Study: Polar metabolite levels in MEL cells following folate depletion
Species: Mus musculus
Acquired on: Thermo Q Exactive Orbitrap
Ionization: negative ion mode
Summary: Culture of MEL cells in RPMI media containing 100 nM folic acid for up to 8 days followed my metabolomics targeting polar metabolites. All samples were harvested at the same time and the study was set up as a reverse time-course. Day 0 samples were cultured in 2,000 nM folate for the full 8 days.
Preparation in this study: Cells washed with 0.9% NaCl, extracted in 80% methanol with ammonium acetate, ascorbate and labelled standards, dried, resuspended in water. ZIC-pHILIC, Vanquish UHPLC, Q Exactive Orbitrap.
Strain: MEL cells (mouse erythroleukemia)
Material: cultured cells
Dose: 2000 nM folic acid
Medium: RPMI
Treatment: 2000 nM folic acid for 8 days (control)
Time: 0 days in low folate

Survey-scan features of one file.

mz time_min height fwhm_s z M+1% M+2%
145.062 9.33 3.5e7 11 1 6 -
375.039 9.33 3.3e6 11 - - -
123.902 9.33 1.6e6 11 - - -
368.057 9.33 1.5e6 23 - - -
218.068 9.33 1.3e6 9 - - -
393.050 9.33 9.3e5 9 - - -
201.022 9.33 9.0e5 7 - - -
278.999 9.33 8.9e5 9 - - -
838.142 9.37 3.7e6 9 - - -
385.064 9.37 2.6e6 11 - - -
470.062 9.37 1.1e6 11 - - -
102.020 9.37 9.5e5 18 - - -
175.016 9.41 2.5e7 18 - - -
174.018 9.41 1.4e7 32 - - -
350.050 9.41 1.4e6 16 - - -
175.013 9.45 9.5e6 20 - - -
175.005 9.45 3.4e6 7 - - -
175.079 9.45 3.0e6 18 - - -
174.973 9.45 2.3e6 7 - - -
565.039 9.45 2.2e6 20 - - -
112.988 9.45 2.1e6 18 - - -
175.075 9.45 1.8e6 14 - - -
175.032 9.48 2.7e7 20 - - -
174.961 9.48 5.9e6 18 - - -
178.033 9.48 5.7e6 23 - - -
175.043 9.48 4.0e6 18 - - -
71.014 9.48 2.4e6 11 - - -
86.001 9.48 1.7e6 9 - - -
393.014 9.48 1.3e6 11 - - -
361.048 9.48 1.2e6 9 - - -
175.033 9.52 3.4e7 23 - - -
175.102 9.52 1.3e7 20 - - -
175.087 9.52 1.0e7 20 - - -
131.047 9.52 4.8e6 18 - - -
101.025 9.52 1.8e6 34 - - -
175.025 9.56 6.0e9 23 1 7 1
115.004 9.56 8.3e7 25 1 4 -
113.025 9.56 6.4e6 23 - - -
389.015 9.56 2.1e6 25 - - -
253.003 9.56 1.7e6 23 - - -
351.058 9.60 4.0e8 23 1 14 3
373.040 9.60 1.5e7 27 1 21 -
174.947 9.60 1.3e7 16 - - -
175.000 9.60 5.2e6 9 - - -
127.004 9.60 5.0e6 27 - - -
175.009 9.60 4.7e6 18 - - -
175.010 9.60 4.2e6 14 - - -
174.970 9.60 4.0e6 11 - - -
211.002 9.60 2.8e6 23 - - -
174.976 9.60 1.7e6 11 - - -
87.009 9.63 1.3e7 25 - - -
174.965 9.63 1.1e7 18 - - -
175.038 9.63 6.2e6 14 - - -
504.092 9.63 2.0e6 11 - - -
375.004 9.63 1.7e6 18 - - -
309.081 9.67 2.3e6 16 - - -
350.050 9.67 8.9e5 14 - - -
306.077 9.71 1.1e8 14 1 10 4
359.044 9.71 3.2e7 43 1 13 -
358.048 9.71 7.9e6 43 - - -
152.535 9.71 5.9e6 14 - - -
482.110 9.71 4.7e6 11 - - -
105.020 9.71 1.5e6 27 - - -
175.048 9.71 1.4e6 11 - - -
131.035 9.71 1.2e6 20 - - -
534.124 9.79 1.4e7 11 1 20 -
665.178 9.79 2.1e6 9 - - -
390.082 9.79 1.3e6 9 - - -
145.062 9.79 7.3e5 7 - - -
96.970 9.82 1.1e7 9 - - -
358.092 9.82 4.0e6 14 1 15 -
214.049 9.82 2.2e6 11 - - -
717.195 9.82 1.4e6 11 - - -
146.039 9.82 1.4e6 9 - - -
74.025 9.82 1.1e6 11 - - -
218.036 9.82 8.7e5 11 - - -
110.986 9.82 8.0e5 9 - - -
134.048 9.82 7.9e5 9 - - -
244.060 9.86 1.9e7 16 1 7 1
182.059 9.86 1.0e7 16 - - -
329.113 9.86 8.0e6 11 1 11 -
146.040 9.86 2.3e6 9 - - -
152.060 9.86 1.8e6 14 - - -
122.986 9.86 1.8e6 11 - - -
168.044 9.86 1.3e6 11 - - -
147.043 9.86 1.1e6 14 - - -
78.959 9.86 1.1e6 16 - - -
201.022 9.86 1.1e6 27 - - -
146.054 9.86 8.4e5 9 - - -
688.215 9.86 8.1e5 7 - - -
280.036 9.86 6.6e5 9 - - -
146.046 9.90 3.2e8 11 1 6 1
128.036 9.90 2.0e7 16 1 5 -
102.056 9.90 8.6e6 11 - - -
344.061 9.90 2.4e6 14 - - -
505.145 9.90 2.3e6 9 1 23 -
315.082 9.90 1.3e6 9 - - -
152.012 9.90 1.2e6 11 - - -
202.004 9.90 7.3e5 11 - - -
175.034 9.94 3.9e6 18 - - -
175.019 9.94 3.5e6 11 - - -
168.028 9.94 2.2e6 16 - - -
123.902 9.94 8.6e5 75 - - -
175.103 9.97 1.3e6 14 - - -
278.999 9.97 9.1e5 34 - - -
255.234 10.01 8.2e5 304 - - -
137.041 10.05 2.1e6 11 - - -
165.020 10.05 8.2e5 530 - - -
132.031 10.09 2.1e7 11 1 4 -
426.024 10.13 6.4e6 16 1 11 4
375.039 10.13 2.7e6 41 - - -
346.057 10.16 8.6e5 21 1 13 -
337.057 10.20 4.2e6 14 1 10 3
100.986 10.28 1.1e6 34 - - -
393.050 10.28 9.9e5 43 - - -
313.045 10.28 9.1e5 14 1 9 -
606.077 10.32 1.8e7 14 1 21 5
302.534 10.32 5.8e6 16 2 18 -
117.020 10.32 5.6e6 14 1 4 -
128.036 10.32 1.8e6 41 - - -
613.144 10.32 1.3e6 14 1 21 6
168.991 10.35 4.6e6 11 1 3 -
345.024 10.35 4.5e6 11 1 9 2
96.970 10.35 3.9e6 25 - - -
338.990 10.35 6.8e5 9 - - -
258.039 10.39 2.7e6 11 1 7 -
361.019 10.39 2.5e6 14 1 11 2
100.986 10.39 1.0e6 16 - - -
367.053 10.47 1.7e7 62 1 14 -
94.981 10.47 7.9e6 59 - - -
385.064 10.47 3.5e6 64 - - -
90.972 10.47 8.1e5 57 - - -
111.009 10.51 2.1e6 59 - - -
191.020 10.55 3.1e7 32 1 7 1
147.030 10.55 2.0e7 28 1 5 1
87.009 10.55 3.0e6 21 - - -
391.034 10.55 1.8e6 39 1 15 5
409.045 10.55 1.3e6 28 1 16 6
99.009 10.55 1.2e6 16 - - -
347.041 10.55 1.2e6 12 1 11 -
165.041 10.55 1.0e6 46 1 7 -
130.023 10.55 7.6e5 25 1 13 -
84.009 10.55 6.7e5 87 - - -
145.015 10.58 6.9e6 14 1 6 -
209.031 10.58 4.2e6 39 1 8 3
383.048 10.58 2.5e6 21 1 14 -
401.059 10.58 1.5e6 21 1 14 5
117.020 10.58 9.9e5 21 - - -
152.981 10.58 5.9e5 23 - - -
101.025 10.62 2.6e6 12 1 4 -
229.012 10.66 1.0e6 21 - - -
259.023 10.78 6.2e6 21 1 7 2
135.030 10.81 3.3e6 84 - - -
96.970 10.85 9.6e6 23 - - -
333.060 10.85 3.2e6 14 1 10 2
333.028 10.85 1.5e6 12 1 11 -
89.025 10.85 1.4e6 37 - - -
309.047 10.85 1.3e6 18 1 12 -
351.039 10.85 1.3e6 12 1 9 -
168.991 10.85 1.1e6 16 - - -
100.986 10.85 8.7e5 7 - - -
194.947 10.85 6.9e5 14 - - -
275.022 10.89 5.2e6 9 1 7 -
317.033 10.89 2.1e6 14 1 9 4
274.026 10.89 1.3e6 9 - - -
133.009 10.89 1.1e6 9 - - -
349.023 10.89 1.0e6 9 1 11 -
316.037 10.89 6.1e5 14 - - -
133.015 10.93 1.5e8 14 1 5 1
115.004 10.93 1.2e7 14 1 4 1
289.034 10.97 6.4e6 18 1 8 -
179.057 10.97 4.3e6 16 1 8 -
133.010 10.97 8.1e5 11 - - -
236.989 10.97 7.7e5 18 - - -
263.476 11.01 9.1e6 16 2 20 -
527.958 11.01 8.5e6 16 1 23 15
516.974 11.01 3.6e6 10 2 37 -
271.465 11.01 2.3e6 14 1 4 -
90.972 11.01 2.2e6 16 - - -
78.959 11.01 2.2e6 16 - - -
264.474 11.01 1.2e6 16 - - -
252.491 11.01 1.1e6 14 - - -
346.057 11.01 8.7e5 30 1 13 -
558.914 11.01 8.0e5 16 - - -
505.989 11.02 8.2e7 14 1 11 3
426.024 11.04 1.5e7 16 1 11 2
543.936 11.04 3.8e6 14 1 11 3
524.963 11.04 2.0e6 11 1 9 -
561.949 11.04 8.1e5 14 - - -
134.048 11.04 6.7e5 14 - - -
278.953 11.04 6.6e5 16 - - -
285.050 11.12 1.4e6 14 1 8 -
402.997 11.16 1.4e6 16 1 11 -
565.051 11.20 7.1e6 16 1 18 6
282.021 11.20 1.3e6 14 2 20 -
135.030 11.23 2.9e7 25 1 4 -
207.015 11.23 1.0e7 19 1 7 2
391.034 11.23 1.7e6 19 1 14 3
289.116 11.23 1.1e6 12 1 12 -
423.024 11.27 4.2e6 14 1 13 4
422.028 11.27 1.0e6 14 - - -
742.074 11.27 7.0e5 16 1 22 -
189.052 11.31 1.1e6 14 1 8 -
319.045 11.31 7.2e5 21 1 10 6
173.010 11.35 2.3e6 35 1 7 -
111.009 11.35 1.0e6 40 - - -
365.038 11.35 6.8e5 30 1 17 -
259.023 11.43 9.2e6 14 1 6 2
94.981 11.43 6.1e6 7 - - -
425.082 11.43 2.0e6 14 1 14 7
429.089 11.43 7.9e5 14 1 11 7
184.986 11.47 3.3e6 19 1 4 1
154.976 11.47 1.9e6 12 1 3 -
128.036 11.51 7.9e5 26 - - -
468.068 11.55 1.1e6 14 1 15 -
351.058 11.55 6.9e5 26 1 15 -
205.036 11.58 8.7e5 30 1 9 -
84.009 11.62 6.2e5 16 - - -
465.984 11.74 1.6e6 14 1 9 3
89.025 11.78 9.7e5 16 - - -
166.976 11.90 1.9e6 14 1 4 -
168.982 11.90 6.8e5 16 - - -
633.131 11.90 6.4e5 16 1 23 8
611.149 11.93 1.1e7 14 1 25 10
305.070 11.93 5.1e6 14 2 24 -
614.152 11.93 1.4e6 14 1 18 10
84.009 11.93 6.5e5 42 - - -
306.571 11.93 6.4e5 14 2 21 -
94.981 11.97 5.8e6 23 - - -
88.988 11.97 1.9e6 7 - - -
313.005 11.97 1.4e6 35 1 7 3
165.041 11.97 1.2e6 35 1 6 -
588.078 11.97 7.0e5 16 1 21 5
89.025 12.01 9.8e5 28 - - -
265.021 12.01 8.4e5 16 1 11 -
288.950 12.05 1.0e6 14 - - -
210.973 12.05 9.5e5 14 - - -
482.963 12.09 1.7e7 16 1 10 3
88.988 12.09 4.5e6 14 1 3 -
402.997 12.09 2.5e6 16 1 9 2
251.962 12.09 1.6e6 16 2 21 -
504.930 12.09 1.5e6 15 1 22 16
520.909 12.09 6.8e5 16 1 10 -
247.058 12.09 6.6e5 14 1 8 -
323.030 12.09 6.2e5 16 - - -
78.959 12.09 5.7e5 23 - - -
205.000 12.13 6.5e5 21 1 7 -
272.993 12.17 8.2e5 12 1 7 -
442.019 12.17 7.5e5 19 1 12 -
338.990 12.21 1.9e7 16 1 7 3
168.991 12.21 1.9e6 14 - - -
100.986 12.21 7.6e5 14 - - -
360.972 12.21 5.8e5 16 - - -
96.960 12.25 4.4e6 14 - - -
194.928 12.25 3.4e6 12 - - -
288.988 12.25 9.9e5 12 - - -
173.010 12.28 5.8e6 14 1 6 1
294.994 12.28 3.5e6 21 1 5 3
293.998 12.28 8.5e5 21 - - -
191.020 12.32 7.9e7 23 1 7 1
111.009 12.32 3.4e6 26 1 6 -
251.470 12.36 1.1e6 19 2 24 -
90.972 12.36 9.5e5 9 - - -
481.979 12.40 6.3e6 14 1 10 4
372.972 12.40 1.4e6 23 1 14 5
369.001 12.40 1.2e6 16 1 10 4
402.013 12.40 8.4e5 19 1 11 -
604.072 12.48 6.3e5 14 1 19 5
175.025 12.56 1.1e7 37 1 6 1
100.986 12.60 8.4e5 19 - - -
147.030 12.60 5.8e5 66 - - -
128.036 12.75 5.9e5 23 - - -
89.025 12.79 8.9e5 177 - - -
173.010 12.83 5.2e6 16 1 7 1
129.020 12.83 3.9e6 21 1 5 1
94.981 12.91 5.3e6 19 - - -
304.062 12.99 1.1e6 12 1 11 5
84.009 12.99 7.0e5 20 - - -
90.972 13.03 8.9e5 29 - - -
521.985 13.08 6.2e6 15 1 11 3
94.981 13.08 4.9e6 30 - - -
543.952 13.08 8.5e5 17 1 27 16
442.019 13.10 8.2e5 18 1 12 4
100.986 13.10 7.8e5 24 - - -
271.473 13.10 5.7e5 20 2 23 -
453.068 13.22 7.3e5 13 1 17 -
349.043 13.32 1.1e6 16 1 14 3
96.970 13.32 7.9e5 31 - - -
189.005 13.45 1.7e6 13 1 7 -
100.986 13.52 7.8e5 64 - - -
84.009 13.52 7.0e5 33 1 4 -
175.025 13.75 5.8e6 55 - - -
96.970 13.82 6.6e5 25 - - -
94.981 14.07 4.1e6 6 - - -
94.981 14.20 4.5e6 38 - - -
84.009 14.22 6.6e5 42 - - -
195.087 14.29 7.7e5 26 1 6 -
173.105 14.32 1.5e7 22 1 7 -
131.083 14.32 1.4e6 20 1 6 -
96.970 14.32 6.0e5 7 - - -
183.113 14.34 1.2e6 22 - - -
96.970 14.41 5.8e5 10 - - -
175.025 14.61 3.6e6 42 - - -
84.009 14.74 6.6e5 31 - - -
94.981 14.76 3.9e6 15 - - -
194.906 14.91 7.9e5 217 - - -
94.981 14.93 3.7e6 20 - - -
94.981 15.39 3.8e6 21 - - -
94.981 15.59 3.6e6 15 - - -
90.972 15.59 5.9e5 115 - - -
84.009 15.84 6.4e5 6 - - -
94.981 16.22 3.5e6 26 - - -
94.981 16.67 3.1e6 6 - - -
94.981 16.79 3.4e6 11 - - -
175.025 17.02 9.6e5 92 - - -
89.025 17.17 7.3e5 20 - - -
94.981 17.37 3.2e6 33 - - -
94.981 17.85 3.0e6 20 - - -
89.025 17.93 7.3e5 38 - - -
94.981 18.03 3.1e6 11 - - -
94.993 18.25 7.7e5 112 - - -
89.025 18.25 7.0e5 8 - - -
100.986 18.53 1.4e6 48 - - -
89.025 18.53 6.6e5 8 - - -
94.993 18.61 7.9e5 12 - - -
100.986 18.68 1.1e7 6 - - -
89.025 18.71 7.6e5 23 - - -
94.981 18.76 3.2e6 28 - - -
343.898 19.02 1.0e6 31 - - -
416.901 19.04 1.6e6 33 - - -
507.837 19.04 1.4e6 28 1 50 -
944.029 19.04 7.3e5 26 - - -
188.949 19.04 6.9e5 34 - - -
182.989 19.04 6.9e5 41 - - -
347.887 19.06 4.0e7 30 - - -
140.979 19.06 1.3e7 43 - - -
738.762 19.06 7.4e6 23 - - -
312.915 19.06 6.6e6 35 - - -
754.089 19.06 2.4e6 21 - - -
860.054 19.06 2.2e6 17 - - -
767.420 19.06 1.8e6 23 - - -
983.679 19.06 1.7e6 20 1 21 -
950.694 19.06 1.7e6 24 1 27 -
295.406 19.06 1.5e6 23 - - -
873.385 19.06 1.4e6 24 - - -
739.264 19.06 1.3e6 24 1 15 -
666.785 19.06 1.0e6 21 - - -
661.453 19.06 7.7e5 17 - - -
838.399 19.06 7.3e5 18 - - -
984.181 19.06 6.9e5 11 - - -
673.800 19.06 6.3e5 11 - - -
768.088 19.06 5.7e5 24 - - -
188.940 19.09 1.1e8 40 1 3 -
228.932 19.09 9.9e7 37 - - -
122.968 19.09 8.6e7 43 1 1 1
334.897 19.09 6.9e7 33 - - -
294.904 19.09 6.5e7 33 1 4 -
100.986 19.09 5.6e7 8 - - -
367.883 19.09 3.9e7 28 - - -
440.862 19.09 3.1e7 31 1 5 3
612.801 19.09 2.7e7 28 1 8 3
166.958 19.09 2.0e7 41 - - -
824.731 19.09 1.9e7 26 1 11 4
268.925 19.09 1.9e7 34 1 3 2
718.766 19.09 1.3e7 24 1 10 2
930.696 19.09 9.8e6 24 1 11 -
579.813 19.09 9.1e6 24 1 9 -
632.797 19.09 8.6e6 24 - - -
771.750 19.09 6.2e6 23 1 14 -
791.746 19.09 5.7e6 23 1 15 -
401.872 19.09 4.8e6 30 1 34 -
314.901 19.09 4.3e6 28 - - -
348.389 19.09 3.5e6 27 - - -
453.851 19.09 2.9e6 30 - - -
484.852 19.09 2.6e6 33 1 9 -
310.936 19.09 2.2e6 33 - - -
652.793 19.09 2.1e6 28 1 36 -
145.984 19.09 1.8e6 40 - - -
230.937 19.09 1.5e6 35 - - -
580.315 19.09 1.4e6 23 2 61 -
758.760 19.09 1.3e6 24 1 33 46
336.902 19.09 1.2e6 33 - - -
96.989 19.09 1.2e6 41 - - -
825.232 19.09 1.1e6 24 - - -
482.872 19.09 1.1e6 30 - - -
845.231 19.09 8.1e5 21 - - -
825.065 19.09 8.0e5 20 3 115 -
719.100 19.09 6.1e5 20 3 107 -
91.640 19.09 6.0e5 26 - - -
184.968 19.11 8.5e6 43 1 4 2
204.971 19.11 3.4e6 37 1 5 -
908.711 19.11 2.3e6 23 1 16 -
376.908 19.11 1.8e6 33 - - -
696.775 19.11 1.7e6 18 - - -
633.298 19.11 1.2e6 27 - - -
792.247 19.11 1.1e6 21 2 76 -
966.019 19.11 8.3e5 18 - - -
80.012 19.11 8.0e5 38 - - -
878.217 19.11 7.9e5 24 2 79 -
648.121 19.11 7.2e5 23 - - -
